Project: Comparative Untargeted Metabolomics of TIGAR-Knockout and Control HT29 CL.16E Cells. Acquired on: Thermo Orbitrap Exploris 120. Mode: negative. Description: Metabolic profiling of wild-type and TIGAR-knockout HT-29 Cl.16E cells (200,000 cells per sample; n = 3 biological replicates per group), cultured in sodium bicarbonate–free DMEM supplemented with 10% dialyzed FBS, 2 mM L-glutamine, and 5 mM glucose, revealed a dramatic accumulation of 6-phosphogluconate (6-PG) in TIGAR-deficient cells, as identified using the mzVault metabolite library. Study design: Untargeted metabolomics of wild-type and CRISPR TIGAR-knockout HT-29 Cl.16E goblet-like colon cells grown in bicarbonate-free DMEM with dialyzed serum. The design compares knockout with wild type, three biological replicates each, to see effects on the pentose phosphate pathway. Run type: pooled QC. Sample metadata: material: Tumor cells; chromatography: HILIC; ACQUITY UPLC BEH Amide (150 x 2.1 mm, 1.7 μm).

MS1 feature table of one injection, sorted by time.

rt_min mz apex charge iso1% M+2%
6.21 606.0742 3.1e5 1 21 -
6.21 539.8789 2.0e5 1 24 -
6.21 700.8833 1.7e5 1 29 -
6.21 487.9507 1.4e5 - - -
6.22 535.8835 4.2e5 1 33 -
6.22 708.0235 2.9e5 - - -
6.22 517.4436 2.3e5 2 40 -
6.22 883.9501 1.9e5 1 25 23
6.22 757.8995 1.5e5 - - -
6.22 495.4475 1.5e5 - - -
6.22 470.9606 1.4e5 - - -
6.22 560.9381 1.2e5 1 24 -
6.22 606.9437 1.2e5 2 52 -
6.22 746.9154 1.2e5 2 84 -
6.22 506.4585 1.1e5 - - -
6.23 726.0343 4.3e5 1 34 21
6.23 553.9183 3.3e5 2 43 -
6.23 515.4365 3.2e5 2 58 -
6.23 524.9174 2.6e5 1 16 -
6.23 686.0542 2.2e5 - - -
6.23 640.9454 1.6e5 - - -
6.23 504.4509 1.3e5 - - -
6.23 391.9004 1.7e5 2 40 -
6.23 411.9152 1.2e5 - - -
6.24 564.9514 3.0e5 1 39 11
6.24 624.8892 2.4e5 - - -
6.24 514.9447 2.4e5 - - -
6.24 441.0326 1.5e5 1 20 -
6.24 623.9168 3.1e5 1 33 -
6.24 585.9744 3.1e5 - - -
6.24 579.0268 2.9e5 - - -
6.24 520.0151 2.2e5 - - -
6.24 567.9640 2.0e5 1 25 -
6.24 611.0816 1.4e5 - - -
6.24 492.9304 1.1e5 - - -
6.25 622.9341 2.3e5 - - -
6.25 444.9916 2.0e5 - - -
6.25 541.9838 2.3e5 - - -
6.25 544.1879 1.3e5 - - -
6.25 502.0047 1.1e5 - - -
6.26 642.1648 4.4e5 1 27 6
6.26 425.1296 4.0e5 1 18 -
6.27 443.1402 5.5e5 1 20 5
6.27 918.3313 2.1e5 1 40 13
6.27 394.9294 2.5e5 1 18 14
6.28 541.9369 2.9e5 - - -
6.28 562.0920 1.2e5 - - -
6.29 610.1136 2.7e5 1 23 -
6.29 537.9780 1.2e5 - - -
6.32 540.9534 2.2e5 - - -
6.33 518.9837 1.7e5 - - -
6.33 496.9880 1.1e5 - - -
6.34 498.9560 2.8e5 1 9 -
6.34 976.3375 2.6e5 1 37 16
6.34 518.9574 1.2e5 - - -
6.34 562.9487 1.1e5 - - -
6.34 497.9721 4.1e5 1 9 -
6.34 434.8128 2.3e5 1 22 -
6.34 599.9078 1.4e5 - - -
6.34 418.8589 1.4e5 1 16 14
6.34 421.9642 1.3e5 1 24 -
6.35 577.1987 3.3e5 1 22 -
6.35 600.8897 1.5e5 - - -
6.37 601.9237 2.5e5 - - -
6.37 546.9522 2.2e5 1 15 15
6.37 402.0108 1.6e5 1 9 -
6.37 441.9907 1.4e5 1 25 60
6.38 521.9571 1.6e5 1 14 -
6.38 423.9799 1.3e5 1 26 19
6.40 530.1731 1.6e5 1 25 -
6.40 518.9090 1.4e5 1 11 20
6.48 500.9467 2.6e5 1 13 -
6.48 478.9778 2.4e5 1 10 -
6.49 518.9577 1.7e5 1 17 10
6.52 517.1777 1.3e5 1 22 -
6.53 415.0943 1.1e5 - - -
6.61 390.8681 2.5e5 1 22 -
6.62 432.8244 2.2e5 1 29 -
6.72 804.2184 2.8e5 1 29 11
6.73 706.2417 3.2e5 1 27 8
6.82 606.0752 1.6e5 - - -
6.89 449.1602 1.1e5 - - -
6.99 482.2626 1.4e5 1 26 -
7.08 868.2945 4.0e5 1 33 11
7.08 767.2469 3.1e5 1 33 10
7.08 398.1234 1.2e5 1 19 -
7.08 425.1233 1.2e5 1 20 -
7.21 426.7709 1.1e5 - - -
7.22 548.6674 4.2e5 1 11 -
7.22 962.4055 1.7e5 - - -
7.22 624.6501 1.3e5 - - -
7.22 688.5737 1.2e5 - - -
7.23 888.4633 2.9e5 1 21 -
7.23 824.4939 2.3e5 - - -
7.23 515.6891 1.5e5 - - -
7.23 984.3873 1.3e5 - - -
7.23 776.5966 1.1e5 - - -
7.23 846.4760 2.6e5 - - -
7.23 596.6464 1.7e5 - - -
7.23 754.5495 1.5e5 - - -
7.23 746.5853 1.4e5 - - -
7.23 982.3871 1.3e5 - - -
7.23 787.5253 1.2e5 - - -
7.23 720.5565 1.2e5 1 64 39
7.24 546.6726 6.3e5 - - -
7.24 686.5803 2.8e5 - - -
7.24 850.5089 2.3e5 1 39 92
7.24 508.7168 1.8e5 - - -
7.24 774.5976 1.5e5 - - -
7.24 1026.3756 1.4e5 - - -
7.24 468.7141 1.3e5 - - -
7.24 604.6313 1.1e5 - - -
7.24 516.6807 7.1e5 1 6 14
7.24 434.7354 6.7e5 1 4 -
7.24 474.7294 6.3e5 - - -
7.24 464.7268 6.2e5 1 9 50
7.24 408.7602 6.2e5 1 9 39
7.24 788.5073 5.9e5 1 22 89
7.24 750.5521 5.8e5 1 22 79
7.24 574.6852 4.1e5 - - -
7.24 708.5615 3.9e5 - - -
7.24 674.6413 3.7e5 1 11 65
7.24 684.5839 3.3e5 - - -
7.24 646.6290 3.1e5 1 14 80
7.24 476.7275 2.9e5 - - -
7.24 890.4627 2.7e5 1 17 40
7.24 812.5544 2.6e5 1 23 92
7.24 844.4745 2.4e5 - - -
7.24 432.7965 2.4e5 - - -
7.24 784.5402 2.3e5 1 25 91
7.24 822.4959 2.3e5 - - -
7.24 576.6842 2.2e5 - - -
7.24 488.7632 1.9e5 1 16 50
7.24 922.4528 1.9e5 1 23 101
7.24 930.4169 1.8e5 - - -
7.24 748.5800 1.7e5 - - -
7.24 550.6602 1.7e5 - - -
7.24 570.7083 1.6e5 - - -
7.24 434.7946 1.4e5 - - -
7.24 716.5947 1.4e5 - - -
7.24 1028.3771 1.4e5 - - -
7.24 708.6243 1.2e5 - - -
7.24 602.6392 1.2e5 - - -
7.24 886.4928 1.1e5 1 38 -
7.24 598.6422 1.1e5 - - -
7.25 712.5970 5.9e5 1 19 74
7.25 706.5632 4.9e5 - - -
7.25 458.7339 4.3e5 - - -
7.25 572.6480 4.2e5 - - -
7.25 654.5925 3.8e5 - - -
7.25 926.4179 3.6e5 - - -
7.25 928.4179 3.5e5 - - -
7.25 634.6230 2.5e5 - - -
7.25 616.6381 2.4e5 - - -
7.25 792.5040 1.7e5 - - -
7.25 460.7320 1.6e5 - - -
7.25 960.4073 1.3e5 - - -
7.25 710.5587 1.1e5 - - -
7.26 513.6996 5.7e5 - - -
7.26 595.6445 4.9e5 - - -
7.26 649.6123 3.0e5 - - -
7.26 555.6911 2.7e5 - - -
7.26 459.7302 1.9e5 - - -
7.26 398.7836 1.7e5 - - -
7.26 536.6977 1.7e5 - - -
7.26 557.6893 1.5e5 - - -
7.26 454.7505 1.4e5 - - -
7.26 472.7497 1.4e5 - - -
7.26 731.5585 1.4e5 - - -
7.26 489.7220 1.4e5 - - -
7.26 655.6476 1.3e5 - - -
7.26 439.7611 1.2e5 - - -
7.26 495.7280 1.2e5 - - -
7.26 695.6021 1.2e5 - - -
7.26 597.6422 1.1e5 - - -
7.26 733.5575 1.1e5 - - -
7.26 439.7401 1.1e5 - - -
7.26 554.6762 1.7e5 - - -
7.26 693.6024 1.3e5 - - -
7.27 496.7111 6.0e5 - - -
7.27 552.6785 3.7e5 - - -
7.27 636.6213 1.7e5 - - -
7.27 524.6941 1.2e5 - - -
7.27 772.5331 1.1e5 - - -
7.27 414.7653 5.7e5 1 5 40
7.27 498.7090 2.7e5 - - -
7.36 1030.3470 2.6e5 1 43 14
7.37 929.2998 2.4e5 1 38 14
7.47 496.7115 4.8e5 - - -
7.47 552.6782 2.1e5 1 5 53
7.47 498.7095 2.1e5 - - -
7.47 634.6232 1.1e5 - - -
7.48 414.7655 7.2e5 1 4 36
7.48 536.7041 3.0e5 1 7 51
7.48 618.6498 1.8e5 - - -
7.48 439.7608 1.3e5 - - -
7.49 480.7375 6.7e5 1 4 34
7.49 479.7534 1.1e5 - - -
7.50 602.6759 2.5e5 1 10 42
7.50 520.7300 4.7e5 1 7 42
7.50 423.7867 2.2e5 - - -
7.50 642.6680 1.4e5 - - -
7.51 586.7018 4.3e5 1 8 37
7.51 463.7792 1.8e5 - - -
7.51 708.6396 1.5e5 - - -
7.51 830.5777 1.1e5 - - -
7.52 626.6942 2.7e5 1 11 46
7.52 529.7514 1.6e5 - - -
7.52 936.5415 1.2e5 - - -
7.52 407.8128 4.0e5 1 9 23
7.52 692.6657 2.9e5 1 17 38
7.52 814.6040 1.8e5 1 16 40
7.52 734.6550 1.1e5 - - -
7.53 798.6298 2.8e5 1 17 36
7.53 920.5676 2.0e5 - - -
7.53 732.6579 1.7e5 - - -
7.53 838.6222 1.3e5 - - -
7.53 696.6880 1.1e5 - - -
7.54 676.6917 5.7e5 1 18 30
7.54 610.7202 5.2e5 1 10 44
7.54 1026.5321 2.0e5 - - -
7.54 669.7041 1.1e5 - - -
7.54 904.5941 3.2e5 1 18 37
7.54 440.8027 2.4e5 1 39 -
7.54 493.7847 2.1e5 1 30 -
7.54 635.7178 1.9e5 1 50 -
7.54 394.8382 1.6e5 - - -
7.54 588.7419 1.2e5 - - -
7.55 782.6557 4.4e5 1 19 33
7.55 716.6841 3.1e5 1 13 48
7.55 1010.5580 3.0e5 1 19 39
7.55 627.7325 2.4e5 1 63 -
7.55 822.6478 2.3e5 - - -
7.55 824.6455 1.3e5 - - -
7.55 944.5853 1.3e5 - - -
7.55 721.6867 1.1e5 - - -
7.55 497.8031 7.3e5 - - -
7.55 447.8051 4.1e5 - - -
7.55 537.7958 4.1e5 - - -
7.55 619.7439 3.9e5 - - -
7.55 513.7773 3.6e5 - - -
7.55 553.7700 3.0e5 - - -
7.55 662.7170 2.5e5 - - -
7.55 688.7006 1.5e5 - - -
7.55 681.7129 1.5e5 - - -
7.55 659.7345 1.3e5 - - -
7.55 668.7063 1.3e5 - - -
7.55 499.8013 1.3e5 - - -
7.55 741.6821 1.2e5 1 56 -
7.55 847.6464 1.1e5 1 72 -
7.56 888.6202 5.4e5 1 19 36
7.56 596.7436 3.0e5 - - -
7.56 539.7830 1.7e5 - - -
7.56 794.6637 1.4e5 1 66 -
7.57 700.7103 5.8e5 - - -
7.57 702.7065 2.4e5 - - -
7.57 713.6998 2.4e5 1 42 -
7.57 599.7495 2.2e5 1 38 -
7.57 928.6121 2.0e5 - - -
7.57 500.8028 1.7e5 - - -
7.57 996.5821 1.7e5 - - -
7.57 680.7145 1.7e5 - - -
7.57 661.7197 1.7e5 - - -
7.57 733.6963 1.5e5 - - -
7.57 468.7914 1.4e5 - - -
7.57 607.7365 1.3e5 - - -
7.57 434.8315 1.1e5 - - -
7.57 994.5839 5.5e5 - - -
7.57 672.7269 3.2e5 1 50 -
7.57 591.7623 3.2e5 - - -
7.57 652.7327 3.1e5 1 49 -
7.57 705.7124 2.9e5 1 48 25
7.57 485.7975 2.7e5 1 35 -
7.57 612.7598 2.7e5 - - -
7.57 452.8174 1.8e5 - - -
7.57 831.6733 1.8e5 1 74 -
7.57 808.6706 1.7e5 - - -
7.57 734.6968 1.6e5 - - -
7.57 572.7676 1.6e5 - - -
7.57 819.6640 1.6e5 - - -
7.57 740.7038 1.4e5 - - -
7.57 914.6350 1.3e5 - - -
7.57 425.3297 1.1e5 - - -
7.58 766.6818 7.4e5 1 23 23
7.58 806.6739 3.6e5 - - -
7.58 912.6382 3.4e5 - - -
7.58 725.7081 3.0e5 1 44 -
7.58 811.6769 2.2e5 1 58 -
7.58 620.7450 1.8e5 - - -
7.58 698.7265 1.8e5 - - -
7.58 834.6857 1.6e5 - - -
7.58 392.8803 1.5e5 - - -
7.58 786.6805 1.5e5 - - -
7.58 892.6459 1.2e5 - - -
7.58 664.7405 4.2e5 - - -
7.58 611.7585 4.1e5 - - -
7.58 540.7763 3.9e5 - - -
7.58 778.6907 2.9e5 1 49 -
7.58 758.6955 2.6e5 1 59 -
7.58 752.7078 2.4e5 - - -
7.58 864.6635 1.6e5 1 61 -
7.58 937.6377 1.6e5 1 71 -
7.58 990.6189 1.4e5 - - -
7.58 606.7672 1.3e5 - - -
7.58 506.7954 1.2e5 - - -
7.58 1018.6030 1.2e5 - - -
7.59 603.7702 6.4e5 - - -
7.59 583.7750 5.0e5 - - -
7.59 884.6572 1.7e5 - - -
7.59 917.6410 1.2e5 1 90 -
7.59 592.7615 1.2e5 - - -
7.60 790.7001 5.7e5 - - -
7.60 697.7256 5.6e5 - - -
7.60 477.8105 3.6e5 1 36 -
7.60 770.7046 3.2e5 1 71 -
7.60 803.6897 3.1e5 1 58 -
7.60 484.8289 2.9e5 - - -
7.60 418.8572 2.3e5 - - -
7.60 678.7334 1.7e5 - - -
7.60 643.7608 1.6e5 - - -
7.60 657.2551 1.4e5 - - -
7.60 855.6885 1.4e5 - - -
7.60 550.7891 1.3e5 - - -
7.60 925.6285 1.1e5 1 80 -
7.60 877.6674 1.1e5 - - -
7.60 896.6642 6.6e5 1 20 33
7.60 458.8310 5.8e5 - - -
7.60 717.7221 4.4e5 1 48 -
7.60 580.7691 3.8e5 - - -
7.60 940.6507 2.8e5 - - -
7.60 823.6869 2.6e5 - - -
7.60 982.6383 2.5e5 - - -
7.60 724.7288 2.4e5 - - -
7.60 665.7394 2.0e5 - - -
7.60 576.7888 1.7e5 - - -
7.60 909.6536 1.7e5 1 70 -
7.60 970.6268 1.6e5 1 53 -
7.60 465.8361 1.5e5 - - -
7.60 1015.6188 1.5e5 1 79 -
7.60 637.2587 1.3e5 - - -
7.60 1020.5959 1.3e5 - - -
7.60 998.6129 1.2e5 - - -
7.60 749.7237 1.1e5 - - -
7.61 689.7386 7.0e5 1 36 -
7.61 762.7171 5.7e5 1 37 -
7.61 469.8235 4.8e5 - - -
7.61 1002.6286 4.5e5 - - -
7.61 848.6856 3.9e5 1 60 -
7.61 974.6463 3.3e5 - - -
7.61 792.6964 2.5e5 - - -
7.61 929.6530 2.3e5 - - -
7.61 929.9965 1.9e5 - - -
7.61 784.7038 1.8e5 - - -
7.61 742.7202 6.6e5 1 39 -
7.61 795.7025 5.3e5 1 37 -
7.61 815.6989 4.4e5 1 67 -
7.61 868.6823 4.3e5 1 44 -
7.61 921.6634 3.7e5 1 56 -
7.61 901.6667 3.5e5 - - -
7.61 563.8005 3.3e5 - - -
7.61 876.6713 3.2e5 - - -
7.61 662.7604 2.9e5 - - -
7.61 1004.6203 2.7e5 - - -
7.61 1046.6179 2.6e5 - - -
7.61 682.2539 2.3e5 - - -
7.61 808.2153 1.9e5 - - -
7.61 846.0244 1.9e5 - - -
7.61 404.8477 1.4e5 - - -
7.61 542.8034 1.4e5 - - -
7.61 450.8286 1.4e5 - - -
7.61 538.8360 1.4e5 - - -
7.61 881.3437 1.4e5 - - -
7.61 902.1710 1.2e5 - - -
7.61 775.2152 1.2e5 - - -
7.61 840.2049 1.1e5 - - -
7.62 964.6351 3.2e5 - - -
7.62 1027.6260 3.1e5 - - -
7.62 604.7704 2.5e5 - - -
7.62 629.2719 2.4e5 - - -
7.62 649.2680 2.2e5 - - -
7.62 935.3214 1.4e5 - - -
7.62 584.7752 1.3e5 - - -
7.62 590.7929 2.8e5 - - -
7.62 1007.6321 2.3e5 1 77 -
7.62 829.7039 2.1e5 - - -
7.62 734.2421 2.0e5 - - -
7.62 690.2412 1.9e5 - - -
7.62 743.2240 1.4e5 - - -
7.62 498.8445 1.3e5 - - -
7.62 483.8279 1.3e5 - - -
7.62 796.2061 1.3e5 - - -
7.62 699.4128 1.2e5 - - -
7.62 846.6897 1.1e5 - - -
7.63 595.7844 7.1e5 - - -
7.63 575.7879 6.5e5 - - -
7.63 708.7551 5.4e5 - - -
7.63 457.8372 3.4e5 - - -
7.63 702.2503 2.8e5 - - -
7.63 735.2371 2.4e5 - - -
7.63 975.6459 2.1e5 - - -
